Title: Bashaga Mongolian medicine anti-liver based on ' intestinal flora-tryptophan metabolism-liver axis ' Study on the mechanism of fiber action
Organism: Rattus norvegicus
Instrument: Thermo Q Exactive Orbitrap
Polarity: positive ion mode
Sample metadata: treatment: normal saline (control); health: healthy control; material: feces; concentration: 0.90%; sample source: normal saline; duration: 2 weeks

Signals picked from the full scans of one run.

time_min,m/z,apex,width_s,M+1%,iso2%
1.04,110.0036,5.1e5,8,-,-
1.04,124.5004,5.1e5,8,-,-
1.04,242.9507,5.1e5,10,-,-
1.04,170.0412,4.8e5,8,-,-
1.04,241.9644,4.8e5,8,-,-
1.04,160.0457,4.8e5,8,-,-
1.04,162.0075,4.8e5,8,-,-
1.04,204.9284,4.5e5,12,-,-
1.04,188.9559,3.8e5,8,-,-
1.04,309.9745,3.6e5,8,-,-
1.07,112.1125,6.4e5,15,-,-
1.07,126.1029,5.3e5,8,-,-
1.07,300.8980,4.4e5,19,-,-
1.07,138.1027,3.0e5,6,-,-
1.07,119.0194,2.7e5,10,-,-
1.11,111.0126,1.8e6,6,-,-
1.11,129.1388,1.4e6,8,-,-
1.11,130.1229,1.3e6,8,-,-
1.11,317.1153,1.2e6,8,-,-
1.11,215.0880,6.9e5,6,-,-
1.11,215.1506,4.3e5,6,-,-
1.11,159.1493,3.8e5,8,-,-
1.11,290.9139,2.6e5,15,-,-
1.11,266.9114,1.7e5,15,-,-
1.14,168.0771,1.7e6,13,-,-
1.14,239.1505,9.8e5,13,-,-
1.14,218.1503,3.1e5,15,-,-
1.14,129.1026,2.2e5,8,-,-
1.14,248.1608,1.8e5,8,-,-
1.18,182.0928,1.7e6,13,-,-
1.18,309.1659,1.7e6,17,-,-
1.18,189.1601,1.5e6,13,-,-
1.18,139.9149,1.2e6,9,-,-
1.18,110.0718,6.6e5,13,-,-
1.21,194.1391,5.1e5,11,-,-
1.21,318.1299,3.8e5,13,-,-
1.21,225.0993,3.8e5,15,-,-
1.21,160.9729,2.8e5,11,-,-
1.21,165.9832,1.7e5,9,-,-
1.25,273.1448,1.9e6,13,24,-
1.25,134.0451,1.8e6,11,-,-
1.25,262.0496,1.7e6,11,-,-
1.25,392.1666,1.4e6,13,-,-
1.25,106.0505,1.4e6,8,-,-
1.25,272.1972,5.1e5,11,-,-
1.25,280.1298,4.5e5,8,-,-
1.28,189.1350,2.3e6,8,-,-
1.28,152.0709,2.3e6,8,-,-
1.28,169.0974,2.0e6,13,-,-
1.28,272.9637,1.9e6,6,-,-
1.28,205.1550,1.7e6,8,-,-
1.28,192.0557,1.7e6,8,-,-
1.28,305.1249,1.7e6,10,-,-
1.28,291.1554,1.6e6,13,-,-
1.28,192.1233,1.6e6,12,-,-
1.28,255.1455,1.5e6,8,-,-
1.28,198.0864,1.4e6,15,-,-
1.28,131.9301,1.4e6,8,-,-
1.28,304.1507,1.4e6,13,-,-
1.28,333.1659,1.3e6,10,-,-
1.28,382.0438,1.2e6,8,-,-
1.28,214.1189,1.2e6,8,-,-
1.28,303.1555,1.2e6,10,-,-
1.28,149.9407,1.1e6,8,-,-
1.28,204.0976,1.0e6,15,-,-
1.28,246.1566,1.0e6,8,-,-
1.28,247.1657,9.6e5,10,-,-
1.28,272.1244,9.4e5,8,-,-
1.28,143.0192,8.7e5,8,-,-
1.28,230.1866,7.8e5,8,-,-
1.28,262.1402,7.6e5,12,-,-
1.28,303.1777,7.4e5,8,-,-
1.28,296.1344,7.4e5,12,-,-
1.28,276.1672,7.1e5,6,-,-
1.28,216.0635,6.8e5,8,-,-
1.28,286.1764,6.5e5,6,-,-
1.28,349.1612,6.4e5,6,-,-
1.28,222.1350,6.4e5,8,-,-
1.28,304.1615,5.8e5,8,-,-
1.28,275.1241,5.7e5,8,-,-
1.28,229.1186,5.7e5,25,-,-
1.28,217.1550,5.2e5,10,-,-
1.28,293.1710,5.1e5,11,-,-
1.28,337.1720,4.8e5,11,-,-
1.28,199.1080,4.7e5,21,-,-
1.28,166.1077,4.6e5,6,-,-
1.28,210.0434,4.6e5,8,-,-
1.28,285.1561,4.6e5,6,-,-
1.28,240.0982,4.5e5,11,-,-
1.28,263.0876,4.5e5,10,-,-
1.28,136.0972,4.4e5,8,-,-
1.28,279.1554,4.3e5,6,-,-
1.28,276.1558,4.3e5,29,-,-
1.28,244.1295,4.3e5,8,-,-
1.28,158.0928,4.1e5,11,-,-
1.28,288.1193,3.4e5,15,-,-
1.28,131.0819,3.3e5,8,-,-
1.28,263.0739,2.8e5,8,-,-
1.28,336.1403,2.7e5,8,-,-
1.28,145.0975,2.5e5,11,-,-
1.32,164.0921,2.2e6,10,-,-
1.32,208.0307,2.0e6,10,-,-
1.32,200.0445,1.9e6,10,-,-
1.32,298.0623,1.8e6,8,-,-
1.32,330.1186,1.6e6,8,-,-
1.32,199.0254,1.4e6,10,-,-
1.32,290.0762,1.4e6,8,-,-
1.32,298.0970,1.4e6,8,-,-
1.32,113.0715,1.3e6,8,-,-
1.32,302.1715,1.3e6,6,-,-
1.32,233.9825,1.3e6,12,-,-
1.32,275.1604,1.3e6,12,-,-
1.32,415.0538,1.2e6,10,-,-
1.32,194.1027,1.2e6,10,-,-
1.32,229.1550,1.1e6,12,-,-
1.32,236.1132,1.1e6,19,-,-
1.32,316.1031,1.1e6,8,-,-
1.32,234.0976,1.1e6,19,-,-
1.32,233.0634,9.2e5,8,-,-
1.32,302.1350,8.4e5,10,-,-
1.32,448.1926,8.1e5,8,-,-
1.32,261.1449,7.9e5,12,-,-
1.32,260.1971,7.1e5,12,-,-
1.32,215.9719,7.0e5,10,-,-
1.32,196.1084,6.9e5,10,-,-
1.32,414.0458,6.9e5,8,-,-
1.32,252.1082,6.8e5,14,-,-
1.32,253.0007,6.7e5,10,-,-
1.32,279.0004,5.9e5,10,-,-
1.32,250.0932,5.7e5,19,-,-
1.32,326.1450,5.6e5,12,-,-
1.32,191.0391,5.6e5,12,-,-
1.32,286.1401,5.3e5,21,-,-
1.32,226.1188,5.1e5,6,-,-
1.32,233.1499,5.0e5,21,-,-
1.32,220.9747,4.8e5,10,-,-
1.32,262.9852,4.8e5,12,-,-
1.32,228.0981,4.7e5,25,-,-
1.32,344.1458,4.6e5,14,-,-
1.32,189.0873,4.3e5,23,-,-
1.32,263.1602,4.3e5,19,-,-
1.32,197.9614,4.2e5,8,-,-
1.32,239.1142,4.1e5,17,-,-
1.32,207.0979,3.9e5,12,-,-
1.32,269.1250,3.9e5,8,-,-
1.32,328.1872,3.7e5,8,-,-
1.32,229.9882,3.6e5,8,-,-
1.32,133.0974,3.5e5,10,-,-
1.32,333.1770,3.4e5,15,-,-
1.32,289.1397,3.0e5,25,-,-
1.32,332.1454,2.7e5,17,-,-
1.32,257.1246,2.6e5,13,-,-
1.32,359.1562,2.6e5,8,-,-
1.32,271.0929,2.2e5,12,-,-
1.35,134.0815,2.1e6,12,-,-
1.35,208.1183,2.1e6,10,-,-
1.35,180.0869,2.0e6,15,-,-
1.35,421.0197,1.6e6,8,-,-
1.35,132.9586,1.5e6,14,-,-
1.35,218.1026,1.3e6,19,-,-
1.35,206.1390,1.2e6,10,-,-
1.35,355.0326,1.2e6,12,-,-
1.35,104.0712,1.1e6,12,-,-
1.35,113.0003,1.1e6,14,-,-
1.35,166.0535,1.1e6,10,-,-
1.35,260.0534,9.4e5,12,-,-
1.35,307.1503,9.1e5,19,-,-
1.35,238.1288,7.9e5,8,-,-
1.35,215.1029,7.5e5,17,-,-
1.35,245.0772,7.4e5,15,-,-
1.35,290.0873,7.4e5,10,-,-
1.35,308.1343,6.8e5,14,-,-
1.35,216.9798,6.5e5,17,-,-
1.35,314.1349,6.4e5,12,-,-
1.35,230.1026,5.6e5,10,-,-
1.35,282.1188,5.2e5,10,-,-
1.35,258.1452,5.1e5,21,-,-
1.35,259.1291,5.0e5,12,-,-
1.35,230.0775,5.0e5,8,-,-
1.35,236.1495,4.9e5,17,-,-
1.35,292.1142,4.7e5,8,-,-
1.35,351.0690,4.7e5,17,-,-
1.35,234.1087,4.4e5,15,-,-
1.35,264.1080,4.2e5,19,-,-
1.35,190.0979,3.4e5,10,-,-
1.35,308.0979,3.2e5,12,-,-
1.35,185.9614,3.0e5,12,-,-
1.39,186.9691,2.3e6,12,-,-
1.39,202.1917,2.3e6,10,-,-
1.39,263.9931,2.1e6,8,-,-
1.39,162.0764,2.0e6,14,-,-
1.39,193.0254,2.0e6,8,-,-
1.39,174.0223,1.8e6,6,-,-
1.39,173.0424,1.7e6,10,-,-
1.39,220.0819,1.6e6,12,-,-
1.39,250.1288,1.4e6,17,-,-
1.39,490.1772,1.4e6,10,-,-
1.39,244.1659,1.4e6,17,-,-
1.39,325.0220,1.2e6,8,-,-
1.39,204.9797,1.1e6,10,-,-
